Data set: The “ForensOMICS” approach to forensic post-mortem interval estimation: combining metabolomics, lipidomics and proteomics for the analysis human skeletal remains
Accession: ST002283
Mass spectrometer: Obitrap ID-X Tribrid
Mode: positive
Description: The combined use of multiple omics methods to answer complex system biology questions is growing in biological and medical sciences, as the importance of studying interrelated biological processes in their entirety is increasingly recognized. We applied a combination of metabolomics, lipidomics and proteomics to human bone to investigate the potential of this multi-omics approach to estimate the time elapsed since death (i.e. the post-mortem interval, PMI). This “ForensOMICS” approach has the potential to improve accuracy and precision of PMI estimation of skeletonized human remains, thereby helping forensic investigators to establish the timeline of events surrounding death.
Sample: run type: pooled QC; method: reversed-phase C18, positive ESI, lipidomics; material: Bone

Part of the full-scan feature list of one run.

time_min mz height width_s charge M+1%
4.23 879.6107 1.9e6 2 2 114
4.23 904.6913 1.9e6 3 1 62
4.23 876.6598 1.7e6 2 1 31
4.23 790.5880 1.7e6 2 - -
4.23 860.6654 1.7e6 3 1 53
4.23 693.5520 1.7e6 7 - -
4.23 901.6245 1.7e6 2 2 99
4.23 1052.7652 1.6e6 2 1 43
4.23 843.5836 1.6e6 2 1 39
4.23 617.4745 1.5e6 5 - -
4.23 816.6398 1.5e6 3 - -
4.23 1008.7388 1.4e6 2 1 60
4.23 1096.7913 1.4e6 2 1 65
4.23 964.7124 1.4e6 2 1 81
4.23 1184.8435 1.3e6 2 1 63
4.23 920.6860 1.3e6 3 1 64
4.23 705.0117 1.2e6 2 - -
4.23 858.6011 1.2e6 2 - -
4.23 1140.8180 1.1e6 2 1 68
4.23 832.6344 1.1e6 3 - -
4.23 991.6254 1.0e6 3 1 72
4.23 866.0974 1.0e6 2 2 56
4.23 800.5605 9.9e5 2 - -
4.23 946.1523 9.9e5 2 2 57
4.23 566.4987 9.9e5 8 - -
4.23 749.0377 9.8e5 3 - -
4.23 620.4911 9.7e5 2 1 20
4.23 923.6371 9.3e5 2 2 110
4.23 540.4471 8.7e5 2 - -
4.23 776.5733 8.7e5 3 1 39
4.23 728.5881 8.6e5 2 - -
4.23 771.0510 8.6e5 3 - -
4.23 887.6093 8.1e5 2 1 76
4.23 753.4708 7.9e5 2 - -
4.23 659.5129 7.8e5 3 - -
4.23 797.4976 7.6e5 2 2 64
4.23 997.6941 7.5e5 3 - -
4.23 820.5974 7.2e5 2 - -
4.23 989.6790 7.1e5 4 - -
4.23 967.6642 7.0e5 3 2 91
4.23 672.5257 6.8e5 2 - -
4.23 559.4723 6.7e5 4 1 48
4.23 687.9335 6.7e5 2 - -
4.23 715.5345 6.7e5 2 - -
4.23 513.4187 6.5e5 3 - -
4.23 684.5619 6.5e5 2 - -
4.23 601.4703 6.5e5 3 - -
4.23 838.6386 6.2e5 3 - -
4.23 1036.6823 6.0e5 3 1 35
4.23 508.3257 6.0e5 2 - -
4.23 775.4839 5.9e5 3 - -
4.23 731.9594 5.9e5 2 2 67
4.23 584.4363 5.9e5 3 - -
4.23 487.3607 5.6e5 3 - -
4.23 687.4799 5.6e5 3 - -
4.23 1020.7697 5.4e5 2 1 61
4.23 716.5490 5.4e5 3 - -
4.23 878.6403 5.4e5 2 - -
4.23 747.5648 5.2e5 3 - -
4.23 647.4848 5.2e5 3 - -
4.23 700.5562 5.1e5 3 - -
4.23 789.6116 5.1e5 2 - -
4.23 819.5101 5.1e5 3 - -
4.23 599.3794 5.0e5 8 - -
4.23 658.4738 5.0e5 2 - -
4.28 694.5563 6.2e5 7 1 37
4.29 596.2227 2.0e6 6 1 57
4.29 710.5791 9.1e5 7 - -
4.30 552.4833 9.0e5 6 1 36
4.30 519.1387 5.1e5 6 1 39
4.33 736.5943 1.4e6 7 1 37
4.33 719.5680 1.3e6 3 1 48
4.33 624.2538 1.0e6 5 1 58
4.33 636.4458 1.0e6 14 - -
4.33 888.1103 8.8e5 2 - -
4.33 593.0881 7.6e5 12 - -
4.33 624.5412 7.4e5 4 - -
4.33 775.9854 7.3e5 5 - -
4.33 713.0094 6.8e5 13 - -
4.33 666.1308 6.8e5 8 - -
4.33 457.2717 6.2e5 3 - -
4.33 680.4736 5.8e5 7 - -
4.33 932.1366 5.4e5 5 - -
4.38 880.1127 2.0e6 4 - -
4.38 592.4195 1.8e6 4 - -
4.38 836.5881 1.8e6 4 - -
4.38 902.1259 1.7e6 4 - -
4.38 607.0947 1.6e6 4 1 23
4.38 778.5467 1.5e6 4 - -
4.38 483.3767 1.5e6 18 - -
4.38 924.1388 1.3e6 4 - -
4.38 682.9986 1.2e6 6 - -
4.38 554.0591 1.1e6 6 - -
4.38 732.5462 1.1e6 4 - -
4.38 527.4347 1.0e6 4 - -
4.38 636.7800 1.0e6 7 - -
4.38 378.3584 9.6e5 4 - -
4.38 422.3846 9.3e5 4 - -
4.38 731.4585 8.9e5 4 - -
4.38 775.4836 8.8e5 3 - -
4.38 466.4104 8.7e5 4 - -
4.38 616.9596 8.6e5 4 - -
4.38 902.6274 8.5e5 4 - -
4.38 709.4448 8.4e5 3 - -
4.38 651.1208 8.2e5 8 - -
4.38 638.9728 8.0e5 12 - -
4.38 757.0354 7.8e5 2 - -
4.38 888.1104 7.5e5 4 - -
4.38 627.1019 6.8e5 5 - -
4.38 859.1021 6.7e5 5 - -
4.38 408.3689 6.5e5 10 - -
4.38 761.5478 6.3e5 3 - -
4.38 552.3519 6.3e5 4 - -
4.38 747.5649 5.8e5 4 - -
4.38 833.6383 5.8e5 4 - -
4.38 753.9726 5.7e5 4 - -
4.38 656.5306 5.3e5 2 - -
4.38 967.6645 5.2e5 6 2 130
4.38 572.9333 5.1e5 6 - -
4.38 567.0271 5.0e5 3 - -
4.43 508.4572 6.7e5 6 1 35
4.46 612.1631 5.9e5 11 - -
4.48 1124.8228 2.0e6 3 1 65
4.48 816.6398 2.0e6 2 - -
4.48 1168.8483 2.0e6 2 1 67
4.48 822.0713 1.9e6 3 - -
4.48 1008.7390 1.9e6 2 - -
4.48 772.6139 1.7e6 2 1 36
4.48 964.7126 1.7e6 2 1 63
4.48 920.6865 1.7e6 2 1 53
4.48 858.6013 1.7e6 2 - -
4.48 624.4555 1.6e6 9 - -
4.48 1052.7653 1.5e6 2 1 63
4.48 615.4863 1.5e6 3 - -
4.48 688.5204 1.5e6 9 1 42
4.48 668.5456 1.4e6 20 - -
4.48 1037.7732 1.4e6 2 - -
4.48 571.4602 1.3e6 2 1 17
4.48 659.5135 1.3e6 5 1 34
4.48 1184.8433 1.3e6 3 1 66
4.48 1140.8174 1.3e6 2 1 68
4.48 788.6083 1.2e6 2 - -
4.48 861.6689 1.1e6 9 - -
4.48 496.4211 1.1e6 3 1 32
4.48 945.6506 1.0e6 2 2 65
4.48 744.5831 1.0e6 2 1 33
4.48 628.4992 1.0e6 2 - -
4.48 1097.7948 9.6e5 3 - -
4.48 557.4446 9.4e5 2 - -
4.48 684.5616 9.4e5 2 - -
4.48 510.4365 9.4e5 2 - -
4.48 877.6630 9.0e5 2 - -
4.48 584.4728 8.1e5 8 - -
4.48 837.0894 8.1e5 3 - -
4.48 492.4051 7.7e5 4 - -
4.48 469.3611 7.7e5 26 - -
4.48 717.5214 7.6e5 2 - -
4.48 820.5978 7.3e5 2 - -
4.48 670.5604 7.3e5 10 1 50
4.48 687.9334 7.1e5 2 2 61
4.48 775.9859 7.1e5 2 - -
4.48 651.4554 7.1e5 10 - -
4.48 645.4977 7.0e5 3 - -
4.48 554.4622 6.8e5 4 - -
4.48 761.5474 6.6e5 3 - -
4.48 672.5252 6.6e5 3 - -
4.48 665.9211 6.4e5 3 - -
4.48 733.5520 6.3e5 2 - -
4.48 642.5295 6.3e5 7 - -
4.48 447.3474 6.1e5 16 - -
4.48 863.5356 5.8e5 3 - -
4.48 878.6400 5.6e5 3 - -
4.48 682.5825 5.6e5 2 - -
4.48 820.0121 5.6e5 5 - -
4.48 931.6338 5.5e5 2 2 126
4.48 576.4116 5.5e5 2 - -
4.48 647.4846 5.5e5 8 1 51
4.48 620.5242 5.4e5 3 - -
4.48 716.5519 5.3e5 2 - -
4.48 487.3610 5.3e5 4 - -
4.48 779.0480 5.3e5 3 - -
4.48 621.8943 5.2e5 5 - -
4.48 910.1232 5.1e5 5 - -
4.48 568.4779 5.0e5 3 - -
4.55 675.6763 7.5e5 5 - -
4.55 669.5491 5.5e5 22 - -
4.59 360.3242 5.4e5 5 - -
4.60 550.4189 9.9e5 39 - -
4.60 865.5957 9.7e5 2 - -
4.60 880.6147 9.6e5 3 - -
4.60 643.4058 9.5e5 4 - -
4.60 887.6094 8.4e5 2 - -
4.60 452.3951 8.3e5 12 - -
4.60 464.4313 7.0e5 5 - -
4.60 550.3479 5.3e5 6 - -
4.60 656.5309 5.2e5 6 - -
4.60 439.3826 5.0e5 17 - -
4.60 909.6223 4.9e5 7 - -
4.64 1168.8481 1.8e6 4 - -
4.64 1124.8229 1.8e6 7 - -
4.64 592.4934 1.4e6 6 1 38
4.64 1052.7650 1.3e6 4 - -
4.64 1081.7996 1.2e6 5 - -
4.64 1184.8432 9.0e5 3 1 75
4.64 965.7154 7.6e5 6 1 31
4.64 844.5866 6.7e5 7 - -
4.64 1097.7948 6.6e5 10 - -
4.64 674.5033 5.9e5 12 - -
4.64 637.1139 5.9e5 3 - -
4.64 910.1241 5.3e5 10 - -
4.73 814.5758 2.2e6 2 - -
4.73 556.4416 2.2e6 5 - -
4.73 821.5699 1.9e6 3 1 55
4.73 879.6108 1.8e6 5 - -
4.73 602.4428 1.4e6 5 - -
4.73 901.6254 1.4e6 5 2 99
4.73 696.5765 1.3e6 3 1 48
4.73 673.4992 1.3e6 5 - -
4.73 694.5613 1.2e6 3 1 41
4.73 513.8889 1.2e6 5 - -
4.73 678.5663 1.2e6 3 1 51
4.73 1096.7917 1.1e6 5 - -
4.73 771.0509 1.1e6 2 - -
4.73 865.5952 1.1e6 2 2 92
4.73 580.4293 1.0e6 12 - -
4.73 687.4321 1.0e6 4 - -
4.73 688.5203 1.0e6 5 1 45
4.73 923.6375 9.8e5 2 - -
4.73 659.5133 9.8e5 3 - -
4.73 887.6092 9.5e5 2 2 97
4.73 643.4060 9.2e5 2 - -
4.73 568.7348 9.1e5 2 - -
4.73 540.4105 8.5e5 3 1 30
4.73 703.5389 7.8e5 2 - -
4.73 513.4191 7.8e5 5 - -
4.73 797.4974 7.7e5 2 2 67
4.73 753.4716 7.6e5 2 - -
4.73 756.6340 7.2e5 3 - -
4.73 967.6636 7.0e5 2 2 80
4.73 668.9838 6.6e5 3 - -
4.73 717.5219 6.4e5 3 - -
4.73 801.0615 6.3e5 6 - -
4.73 713.0098 6.1e5 5 - -
4.73 624.9569 6.1e5 2 - -
4.73 779.0485 6.0e5 4 - -
4.73 378.3585 5.8e5 2 - -
4.73 672.5255 5.7e5 3 - -
4.73 775.4844 5.7e5 5 2 96
4.73 478.3895 5.6e5 4 - -
4.73 394.3684 5.6e5 6 - -
4.73 508.6602 5.4e5 5 - -
4.73 482.3691 5.3e5 5 - -
4.73 1038.7772 5.2e5 10 - -
4.73 523.3356 5.1e5 3 - -
4.73 680.8063 5.1e5 2 - -
4.74 840.6531 1.1e6 5 - -
4.77 588.4622 1.1e6 4 1 28
4.77 1081.8004 1.0e6 5 - -
4.77 1184.8434 9.8e5 3 - -
4.77 810.6078 9.3e5 10 1 75
4.77 719.5694 7.4e5 9 1 62
4.77 666.5302 7.1e5 9 - -
4.77 999.7089 7.0e5 4 1 57
4.77 850.6406 6.3e5 8 - -
4.77 794.6130 6.2e5 10 1 52
4.77 983.7154 5.9e5 3 - -
4.77 820.5972 5.0e5 8 - -
4.78 815.5643 7.9e5 4 1 35
4.78 633.4475 7.8e5 4 1 44
4.78 741.5517 6.6e5 4 - -
4.79 487.3611 2.1e6 2 1 36
4.79 443.3350 1.9e6 2 - -
4.79 843.5876 1.7e6 14 - -
4.79 591.4592 1.6e6 6 1 40
4.79 531.3867 1.5e6 5 1 33
4.79 655.4905 1.5e6 3 - -
4.79 671.4858 1.4e6 5 1 67
4.79 817.5791 1.3e6 5 1 50
4.79 733.5561 1.1e6 5 1 50
4.79 601.4763 1.1e6 3 1 32
4.79 629.4734 1.1e6 5 1 47
4.79 517.3712 1.1e6 6 - -
4.79 429.3190 1.0e6 3 - -
4.79 399.3086 1.0e6 3 - -
4.79 473.3451 9.7e5 6 - -
4.79 619.4378 9.3e5 6 1 45
4.79 455.3139 9.0e5 2 - -
4.79 437.2362 8.3e5 5 - -
4.79 575.4111 8.2e5 9 - -
4.79 393.2102 7.7e5 4 - -
4.79 561.3971 7.6e5 5 - -
4.79 547.4337 6.8e5 3 - -
4.79 663.4627 6.6e5 8 - -
4.79 653.4746 6.4e5 2 - -
4.79 425.3627 6.3e5 4 - -
4.79 841.5780 5.7e5 3 1 54
4.79 597.4488 5.7e5 3 - -
4.79 638.2754 5.3e5 3 - -
4.79 627.4598 5.3e5 9 - -
4.79 576.4124 5.1e5 13 - -
4.79 481.2623 5.0e5 3 - -
4.83 994.7531 1.2e6 13 1 54
4.83 836.6239 7.1e5 9 1 71
4.84 812.6230 1.6e6 8 1 52
4.84 573.4485 1.5e6 4 1 49
4.84 650.5353 1.0e6 8 - -
4.84 631.4916 9.2e5 7 1 36
4.84 605.4764 9.0e5 5 - -
4.84 946.1517 7.8e5 4 - -
4.84 844.5911 7.2e5 14 - -
4.84 594.5087 6.9e5 7 - -
4.84 797.4972 6.5e5 4 - -
4.84 709.9467 6.3e5 5 - -
4.84 656.4942 6.0e5 5 - -
4.84 383.3315 5.9e5 4 - -
4.84 968.7372 5.6e5 11 1 58
4.84 768.5978 5.0e5 11 - -
4.85 559.4716 7.7e5 11 1 40
4.86 599.4642 1.3e6 5 - -
4.87 678.5660 6.7e5 7 - -
4.88 622.5400 1.0e6 6 - -
4.88 642.5581 8.3e5 7 - -
4.90 864.6552 5.2e5 6 1 48
4.91 866.6701 9.6e5 6 1 45
4.91 1022.7845 7.3e5 4 1 49
4.91 945.6513 5.8e5 5 - -
4.92 624.5553 1.2e6 11 1 48
4.92 561.4872 6.6e5 13 - -
4.92 654.5658 5.0e5 6 1 42
4.92 463.3786 5.0e5 8 - -
4.93 508.4360 1.2e6 6 1 40
5.01 880.6139 9.2e5 5 1 14
5.01 731.9599 6.4e5 7 - -
5.01 680.8057 5.9e5 4 - -
5.01 538.0110 5.5e5 9 - -
5.01 536.5037 5.5e5 8 - -
5.01 608.0978 5.4e5 4 - -
5.05 622.5402 1.9e6 7 1 43
5.05 466.4104 6.3e5 7 - -
5.06 510.4366 5.6e5 5 - -
5.09 676.5506 5.6e5 9 - -
5.14 523.0012 8.7e5 2 - -
5.15 778.6405 1.0e6 12 - -
5.16 750.6092 7.1e5 9 1 45
5.16 752.6242 5.8e5 8 - -
5.19 509.6984 8.1e5 6 - -
5.19 592.4931 7.8e5 7 1 45
5.19 779.6438 6.9e5 9 - -
5.19 733.5826 5.2e5 8 - -
5.29 702.5358 2.2e6 5 1 30
5.29 992.7433 1.9e6 5 1 60
5.29 948.7174 1.9e6 5 1 53
5.29 1080.7965 1.8e6 3 1 60
5.29 746.5619 1.8e6 5 1 23
5.29 1036.7696 1.8e6 4 1 69
5.29 1124.8222 1.7e6 3 1 64
5.29 1168.8482 1.6e6 3 1 62
5.29 880.1126 1.4e6 4 - -
5.29 964.7123 1.3e6 3 1 52
5.29 844.0838 1.3e6 3 - -
5.29 688.5199 1.3e6 4 - -
5.29 698.2725 1.2e6 3 1 53
5.29 772.6136 1.2e6 4 - -
5.29 902.1256 1.1e6 4 2 59
5.29 1096.7908 1.1e6 4 1 58
5.29 1140.8172 1.1e6 4 1 57
5.29 1052.7651 1.1e6 4 1 52
5.29 832.6342 1.1e6 5 1 48
5.29 920.6863 1.1e6 4 1 76
5.29 1008.7382 1.0e6 5 1 59
5.29 905.6945 1.0e6 5 - -
5.29 732.5460 1.0e6 7 1 35
5.29 728.5877 9.4e5 5 1 45
5.29 571.4599 9.0e5 5 - -
5.29 1184.8428 8.7e5 4 - -
5.29 866.0969 8.4e5 3 - -
5.29 924.1386 7.8e5 4 2 61
5.29 822.5721 7.7e5 3 - -
5.29 776.5722 7.5e5 3 - -
5.29 628.4988 7.3e5 2 - -
5.29 626.5346 7.2e5 12 1 41
5.29 744.5827 7.1e5 4 1 42
5.29 877.6631 7.1e5 3 - -
5.29 466.4102 7.1e5 5 - -
5.29 887.6088 7.1e5 5 - -
5.29 817.6430 7.1e5 3 - -
5.29 945.6508 6.7e5 4 - -
5.29 673.4961 6.3e5 4 - -
5.29 844.5854 6.3e5 3 - -
5.29 408.3688 6.2e5 7 - -
5.29 910.1231 6.0e5 3 - -
5.29 510.4363 5.8e5 3 - -
5.29 672.5253 5.4e5 3 - -
5.29 968.1655 5.3e5 5 2 60
5.29 562.5187 5.2e5 7 1 51
5.29 757.0352 5.2e5 7 - -
5.30 829.6778 7.8e5 5 1 44
5.30 697.5251 6.3e5 6 1 47
5.31 631.4899 5.9e5 19 1 47
5.31 594.5083 5.4e5 4 - -
